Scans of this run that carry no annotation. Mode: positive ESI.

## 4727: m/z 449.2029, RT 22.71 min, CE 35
m/e: 287.197,404.273,439.797,431.193,432.833,401.065,423.900,410.795,417.784,419.385,218.933,236.105,333.165,407.458,363.141,387.103,204.989,361.266,441.724,329.174,153.031,370.226
Int.: 100,58,57,50,36,26,23,23,18,17,14,14,13,12,12,12,11,10,10,10,10,8

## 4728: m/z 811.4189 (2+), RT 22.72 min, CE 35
m/e: 736.759,680.467,737.472,788.515,722.961,1165.548,666.192,1222.508,1066.392,1164.524,794.041,679.851,1166.526,728.067,666.842,793.243,1221.419,995.580,1065.412,1223.666,802.008,456.317
Int.: 100,56,35,24,20,20,10,9,8,8,8,7,7,6,5,4,4,4,4,4,3,3

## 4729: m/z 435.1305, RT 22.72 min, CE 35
m/e: 273.143,417.011,296.195,278.342,315.169,398.869,353.797,425.707,258.782
Int.: 100,20,7,6,4,4,4,3,3

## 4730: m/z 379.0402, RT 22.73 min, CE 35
m/e: 310.978,310.062
Int.: 100,35

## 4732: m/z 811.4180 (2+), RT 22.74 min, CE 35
m/e: 736.769,680.236,737.477,788.396,1165.538,680.947,722.822,793.624,1164.468,1066.295,666.118,723.616,1166.626,1222.524,666.867,728.603,995.495,727.656,1221.553,1065.288,1067.370,1223.473
Int.: 100,46,38,20,19,18,15,11,9,9,8,6,5,5,5,4,4,3,3,3,3,3

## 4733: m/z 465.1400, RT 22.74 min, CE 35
m/e: 303.062,447.040
Int.: 100,6

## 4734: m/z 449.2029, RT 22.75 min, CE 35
m/e: 287.236,184.183,431.284,414.679,269.858,303.255,339.240,344.891,349.234,375.798,421.740,260.993,195.015,365.258,255.107,405.155,195.936,404.182,311.041,377.845,236.246,434.986
Int.: 100,55,49,47,23,22,18,18,17,15,15,15,13,13,12,12,12,11,11,10,10,10

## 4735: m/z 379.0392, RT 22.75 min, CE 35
m/e: 310.929,310.059
Int.: 100,45

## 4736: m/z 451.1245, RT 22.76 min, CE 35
m/e: 289.077
Int.: 100

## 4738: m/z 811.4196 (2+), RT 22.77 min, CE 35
m/e: 736.791,680.467,737.490,788.529,1165.522,666.235,722.845,793.704,679.760,1222.515,1164.557,1166.578,1066.452,728.542,1065.372,802.174,995.446,723.634,794.558,308.327,681.382,1067.467
Int.: 100,59,34,23,19,15,12,11,11,8,7,6,5,4,4,4,4,4,3,3,3,2

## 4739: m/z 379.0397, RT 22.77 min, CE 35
m/e: 310.970,309.975
Int.: 100,31

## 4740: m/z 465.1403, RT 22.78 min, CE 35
m/e: 303.069,447.218,446.517,429.137,301.099
Int.: 100,9,2,2,2

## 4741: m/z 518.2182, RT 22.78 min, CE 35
m/e: 371.176,500.127,443.288,327.247,425.105,268.109,353.112,308.164,389.024,325.276
Int.: 100,28,10,5,4,3,3,2,2,2

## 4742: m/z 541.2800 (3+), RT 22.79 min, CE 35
m/e: 736.544,491.375,509.759,525.592,680.065,497.760
Int.: 100,12,9,7,4,3

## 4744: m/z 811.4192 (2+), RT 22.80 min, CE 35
m/e: 736.978,680.204,788.389,1165.522,681.009,736.346,722.846,666.286,793.614,1222.492,1164.696,728.139,1066.444,794.352,789.035,1065.391,1166.458,723.529,1221.607,802.442,995.389,1067.601
Int.: 100,47,18,17,14,13,12,9,9,8,7,6,6,6,6,5,4,3,3,3,2,2

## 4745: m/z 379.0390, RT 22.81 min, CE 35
m/e: 310.969,310.038
Int.: 100,39

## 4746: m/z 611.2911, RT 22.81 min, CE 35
m/e: 450.216,399.233,398.216,449.129,579.318,397.236,448.169,195.033,367.241,303.130,438.303,370.140,366.232,437.248,196.151,369.227,236.218,365.290,436.232,594.124,593.144,368.308
Int.: 100,93,62,52,40,37,16,16,13,11,11,11,11,10,8,8,6,5,5,5,5,4

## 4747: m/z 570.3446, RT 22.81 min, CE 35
m/e: 184.127,552.222,452.192,541.534,534.264,434.258,516.308,505.935,561.831,449.492,492.059,408.310,539.809
Int.: 100,91,74,70,48,12,9,5,3,3,3,3,2

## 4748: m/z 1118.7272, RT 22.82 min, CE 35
m/e: 989.601,876.457,829.171,491.600,716.942,478.430,709.484,713.234,791.323,570.488,1036.940,807.274,1019.655,956.380,696.427,708.425,633.467,957.989,842.438,569.208,794.336,931.416
Int.: 100,51,41,36,34,26,20,20,19,19,19,18,18,18,18,18,17,17,14,9,9,9

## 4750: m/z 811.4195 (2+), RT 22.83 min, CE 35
m/e: 736.910,680.276,788.510,680.984,1165.543,666.205,1164.521,722.820,793.704,1222.629,1066.465,1065.402,737.978,995.492,723.568,728.007,1166.681,666.942,1221.589,308.264,801.849,802.512
Int.: 100,41,20,14,14,11,9,9,7,7,7,6,5,4,4,4,4,4,3,2,2,2

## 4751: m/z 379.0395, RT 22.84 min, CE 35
m/e: 310.945,309.966
Int.: 100,31

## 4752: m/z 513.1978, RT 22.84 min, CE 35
m/e: 247.077,494.943,477.029,469.131,265.101,496.957,229.133,187.045,468.329,458.345,441.148,495.959,450.696,476.040,196.025,351.163,303.276,342.358,494.158,432.316,279.247,333.142
Int.: 100,39,29,25,22,13,9,9,8,7,6,6,6,6,5,5,5,5,4,4,4,4

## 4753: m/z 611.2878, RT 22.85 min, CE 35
m/e: 450.328,399.258,449.363,398.270,579.324,397.243,448.320,195.002,438.269,367.197,366.207,370.204,593.218,437.190,436.416,196.130,303.123,594.277,236.191,369.208,578.558,237.242
Int.: 100,79,74,71,47,30,19,18,15,15,13,11,9,8,8,8,8,7,6,6,5,5

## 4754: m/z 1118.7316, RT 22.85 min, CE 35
m/e: 1062.842,821.601,701.827,956.522,1056.999,962.431,753.301,1100.402,420.185,965.532,658.942,997.289,441.239,743.215,695.200,938.355,912.623,812.452,755.524,757.225,713.202,1082.203
Int.: 100,79,66,64,64,55,50,48,31,27,26,21,19,19,16,13,11,9,8,6,6,4

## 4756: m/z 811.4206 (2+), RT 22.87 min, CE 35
m/e: 736.942,680.223,722.975,1165.515,788.303,666.188,680.879,1164.500,788.994,1222.535,1066.473,793.717,728.061,666.935,737.915,1166.485,1065.464,802.034,995.423,1223.711,308.203,1221.469
Int.: 100,41,16,16,13,11,10,7,7,6,6,6,5,5,4,3,3,3,3,3,2,2

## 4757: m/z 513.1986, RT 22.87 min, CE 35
m/e: 247.099,264.981,476.843,494.993,229.170,186.993,201.148,468.900,458.906,351.253,173.123,427.183,445.515,387.244,478.022,312.713,420.229,337.286,459.856,360.047,491.113,487.928
Int.: 100,65,50,33,24,10,8,8,6,6,5,4,4,4,4,4,4,4,4,3,3,3

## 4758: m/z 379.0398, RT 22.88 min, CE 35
m/e: 310.944,309.912
Int.: 100,31

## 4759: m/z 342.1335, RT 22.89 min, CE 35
m/e: 222.077,325.025,205.113,204.132,147.074,283.106
Int.: 100,63,14,4,4,3

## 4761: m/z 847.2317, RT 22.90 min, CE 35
m/e: 303.176,701.027,465.029,685.191,539.058,581.264,683.176,811.121,829.265,828.528,345.151,666.709,387.279,634.528,489.062,382.845,667.762,716.300,368.913,413.021,365.035,792.931
Int.: 100,36,33,31,16,12,12,11,10,9,9,8,7,7,6,6,6,6,5,5,4,4

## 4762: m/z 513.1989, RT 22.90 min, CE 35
m/e: 247.106,495.108,264.862,476.923,229.069,494.228,468.764,459.091,187.237,476.319,213.134,503.404,397.980,504.190,377.019,351.168,423.000,201.169,487.662,173.148,427.297,431.875
Int.: 100,36,35,24,19,12,7,7,6,5,5,4,4,4,4,3,3,3,3,3,3,2

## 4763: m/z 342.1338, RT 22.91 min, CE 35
m/e: 222.085,325.120,205.072,324.293,204.051,147.137,283.183
Int.: 100,57,13,8,3,3,3

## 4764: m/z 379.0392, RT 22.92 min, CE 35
m/e: 310.955,309.947
Int.: 100,32

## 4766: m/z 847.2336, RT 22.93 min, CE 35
m/e: 303.129,685.253,700.987,539.049,684.616,829.051,683.136,465.207,581.137,772.466,810.935,448.932,345.292,534.333,667.221,369.078,716.311,596.223,709.037,823.766,649.361,815.570
Int.: 100,57,54,37,20,19,17,16,12,12,11,11,8,8,6,6,6,5,5,5,5,4

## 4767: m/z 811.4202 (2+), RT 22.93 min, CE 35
m/e: 736.908,680.344,1165.500,722.920,788.318,666.206,1164.563,1066.498,793.531,1222.489,789.000,727.986,802.154,737.917,666.947,1166.547,681.350,794.525,1065.442,995.465,1223.526,1221.469
Int.: 100,55,16,14,14,12,8,8,7,7,7,7,6,5,5,5,4,3,3,3,2,2

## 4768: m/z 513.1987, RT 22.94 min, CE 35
m/e: 247.194,264.886,494.656,495.386,476.697,423.222,451.246,201.252,477.331,229.017,496.555,354.232,370.455,367.295,503.211,469.219,438.174,458.841,392.700,427.131,191.069,445.530
Int.: 100,54,30,23,21,12,8,7,7,6,5,5,4,4,4,4,4,3,3,3,3,3

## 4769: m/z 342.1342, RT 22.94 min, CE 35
m/e: 222.167,325.176,205.147,324.049,204.065,147.136,274.120,283.240
Int.: 100,57,16,5,4,4,3,3

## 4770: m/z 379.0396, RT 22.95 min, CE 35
m/e: 310.930,309.929
Int.: 100,28

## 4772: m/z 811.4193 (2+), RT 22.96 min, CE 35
m/e: 736.947,680.187,788.453,1165.461,680.985,666.200,722.778,793.559,1222.555,1164.499,1166.502,1066.452,666.956,728.174,723.505,1065.477,802.161,995.460,994.451,1223.435,1221.467,308.256
Int.: 100,33,19,18,13,10,9,7,7,6,6,6,5,5,4,4,3,3,2,2,2,2

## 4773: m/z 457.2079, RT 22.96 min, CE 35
m/e: 209.130,438.968,151.162,165.073,421.043,191.102,149.157,377.181,433.050
Int.: 100,22,10,9,8,6,5,3,3

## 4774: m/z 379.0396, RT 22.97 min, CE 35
m/e: 311.004,309.967
Int.: 100,30

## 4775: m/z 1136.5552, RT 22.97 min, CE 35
m/e: 1076.477,1118.473,458.427,620.336,429.332,518.394
Int.: 100,9,6,3,2,2

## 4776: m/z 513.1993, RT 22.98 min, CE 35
m/e: 247.085,264.982,494.669,476.684,469.136,495.417,351.128,219.119,434.679,432.003,417.125,458.773,486.110,437.852,487.682,490.365,382.890,407.764,448.748,439.196,503.661,270.784
Int.: 100,71,71,48,27,23,22,15,14,14,14,12,12,11,10,10,9,9,9,8,8,8

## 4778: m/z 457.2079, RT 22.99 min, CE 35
m/e: 209.222,151.194,165.109,439.196,421.163,193.204
Int.: 100,11,9,8,5,5

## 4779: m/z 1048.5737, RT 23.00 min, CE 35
m/e: 1030.501,916.477,1031.553,412.494,430.495
Int.: 100,5,4,2,2

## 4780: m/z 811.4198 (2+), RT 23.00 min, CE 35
m/e: 736.744,680.257,737.425,788.499,1165.515,680.963,722.963,666.272,793.581,1164.425,1222.545,1066.411,728.451,666.936,802.152,1065.338,995.407,1166.529,727.736,1223.512,794.329,671.948
Int.: 100,58,43,23,19,17,17,13,10,10,9,6,5,5,5,5,4,4,3,3,3,3

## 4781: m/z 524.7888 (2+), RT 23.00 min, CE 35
m/e: 506.185,507.113,481.279,285.166,193.227,488.506,475.327,471.348,456.031,480.097,439.819,492.021,383.355,459.119,515.724,177.339,918.871,559.957,885.464,443.904,408.506,412.096
Int.: 100,37,33,29,26,25,20,18,17,16,15,15,14,12,11,11,10,10,9,9,9,9

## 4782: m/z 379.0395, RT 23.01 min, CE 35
m/e: 311.009,310.043
Int.: 100,32

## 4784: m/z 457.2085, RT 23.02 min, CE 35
m/e: 209.187,151.150,165.174,438.976,421.096,193.237,191.193
Int.: 100,10,9,6,5,4,3

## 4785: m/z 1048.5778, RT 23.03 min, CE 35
m/e: 1030.505,916.518,430.322,1031.544
Int.: 100,4,3,2

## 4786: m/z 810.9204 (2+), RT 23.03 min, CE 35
m/e: 736.544,679.795,680.445,722.552,1164.501,788.081,666.034,737.413,1221.569,1065.419,1165.560,727.744,994.364,793.506,792.828,308.274,794.166,789.023,801.629,1066.495,1222.607,538.302
Int.: 100,34,23,19,18,17,16,9,9,8,7,7,5,5,4,4,4,4,3,3,3,3

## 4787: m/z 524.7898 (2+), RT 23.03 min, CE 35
m/e: 506.467,481.262,505.730,385.370,507.301,488.103,439.538,516.060,285.188,499.892,349.234,383.333,359.086,367.066,548.056,488.952,508.574,423.095,443.598,331.314,701.254,671.166
Int.: 100,81,70,65,62,37,32,31,30,25,23,22,20,20,18,17,17,17,16,16,15,14

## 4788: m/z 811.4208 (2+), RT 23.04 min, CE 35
m/e: 736.920,680.241,788.517,1165.479,722.984,793.680,666.191,680.976,1164.419,737.876,1222.511,728.022,1166.561,1066.566,1065.614,802.151,1221.486,666.935,794.450,1223.562,994.254,308.161
Int.: 100,47,17,17,15,12,10,9,8,7,6,5,5,5,4,4,3,3,3,3,2,2

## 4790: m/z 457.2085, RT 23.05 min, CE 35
m/e: 209.128,151.079,165.186,421.077,193.215,149.114,438.913,191.173
Int.: 100,13,10,5,4,4,3,3

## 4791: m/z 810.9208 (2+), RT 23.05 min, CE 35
m/e: 736.560,679.770,680.458,1164.456,722.596,788.503,737.416,787.753,665.822,1221.518,793.206,1065.309,1165.587,1066.348,666.473,727.675,1222.544,994.451,308.217,794.160
Int.: 100,28,23,15,12,11,10,9,8,8,7,6,6,4,4,4,4,3,2,2

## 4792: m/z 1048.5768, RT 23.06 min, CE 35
m/e: 1030.496,412.462,916.469,1031.391,430.453
Int.: 100,3,3,3,2

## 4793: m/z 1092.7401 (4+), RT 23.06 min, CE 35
m/e: 1419.172,1381.363,1413.274,1060.424,1064.548,1375.807,1053.284,1056.113,1369.897,1343.407,1057.515,1374.988,1407.547,1027.549,1365.138,1332.104,1414.270,1358.735,1051.966,1011.046,1363.679,996.722
Int.: 100,57,35,24,22,19,14,14,14,12,11,10,8,8,7,7,7,7,6,6,6,5

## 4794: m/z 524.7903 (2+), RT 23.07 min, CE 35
m/e: 506.260,285.217,385.220,507.179,362.929,443.393,359.100,184.443,488.167,367.391,347.404,611.895,413.848,481.315,289.011,479.081,254.835,885.153,366.451,282.948,480.193,383.261
Int.: 100,37,21,18,10,10,10,9,8,8,8,8,6,6,6,6,6,6,5,5,5,5

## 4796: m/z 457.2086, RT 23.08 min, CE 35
m/e: 209.152,165.133,421.082,438.990,191.212,193.211,149.176
Int.: 100,9,5,5,5,5,4

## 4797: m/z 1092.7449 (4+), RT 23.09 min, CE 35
m/e: 1418.872,1064.323,1381.301,1060.051,1413.141,1375.220,1055.658,1048.869,1057.499,1053.162,1369.453,1407.810,1363.730,1364.597,1046.401,1362.273,1347.191,1409.068,1380.682,1313.513,1419.751,1298.849
Int.: 100,57,51,44,40,28,19,19,17,15,14,13,11,10,9,8,8,8,8,8,7,7

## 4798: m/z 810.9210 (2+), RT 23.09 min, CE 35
m/e: 736.616,680.068,1164.510,666.032,722.637,787.909,1165.511,788.690,793.148,1065.403,680.952,1221.586,727.658,1066.450,994.416,1222.593,671.205,793.990,1166.424,801.588
Int.: 100,46,15,14,14,12,9,8,8,6,5,5,5,4,4,3,3,2,2,2

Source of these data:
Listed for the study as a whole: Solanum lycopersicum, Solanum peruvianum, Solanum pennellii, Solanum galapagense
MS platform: LTQ-FT (Thermo Fisher Scientific)
This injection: tissue: fruit; organism: Solanum lycopersicum; cultivar: Micro-Tom
Title: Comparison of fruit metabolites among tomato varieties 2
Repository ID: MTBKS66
